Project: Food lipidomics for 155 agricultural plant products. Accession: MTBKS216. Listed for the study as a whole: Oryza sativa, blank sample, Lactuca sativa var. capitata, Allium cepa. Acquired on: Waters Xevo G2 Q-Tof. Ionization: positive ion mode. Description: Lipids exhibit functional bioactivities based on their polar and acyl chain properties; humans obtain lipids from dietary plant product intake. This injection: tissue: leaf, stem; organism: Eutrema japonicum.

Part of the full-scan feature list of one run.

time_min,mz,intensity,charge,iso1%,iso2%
6.52,607.578,3.2e2,-,-,-
6.52,715.510,1.1e3,-,-,-
6.52,672.458,6.1e2,1,59,-
6.52,535.425,6.0e2,-,-,-
6.52,597.484,4.5e2,-,-,-
6.52,183.150,4.4e2,-,-,-
6.52,616.482,3.6e2,-,-,-
6.53,573.521,7.5e2,-,-,-
6.53,872.740,6.1e2,-,-,-
6.53,784.595,5.9e2,-,-,-
6.53,780.633,3.7e2,-,-,-
6.53,781.552,3.6e2,-,-,-
6.53,671.471,1.2e3,-,-,-
6.53,779.546,8.1e2,-,-,-
6.53,1467.961,5.4e2,-,-,-
6.53,897.708,4.4e2,-,-,-
6.53,896.692,4.2e2,-,-,-
6.53,128.109,3.5e2,-,-,-
6.53,574.534,3.1e2,-,-,-
6.53,772.278,1.0e3,1,48,-
6.53,719.467,7.5e2,-,-,-
6.53,784.573,6.9e2,-,-,-
6.53,893.532,6.7e2,-,-,-
6.53,301.212,4.1e2,-,-,-
6.53,691.506,3.6e2,-,-,-
6.54,774.258,5.0e2,-,-,-
6.54,894.694,4.2e2,-,-,-
6.54,207.157,3.4e2,-,-,-
6.55,693.443,9.1e2,-,-,-
6.55,757.549,6.5e2,-,-,-
6.55,1465.996,3.8e2,-,-,-
6.55,874.588,3.5e2,-,-,-
6.56,873.522,7.9e2,-,-,-
6.56,694.457,7.5e2,-,-,-
6.56,593.566,5.4e2,-,-,-
6.56,695.658,4.6e2,-,-,-
6.56,692.530,3.6e2,-,-,-
6.56,167.035,3.2e2,-,-,-
6.57,1094.018,1.1e3,-,-,-
6.57,578.551,9.9e2,-,-,-
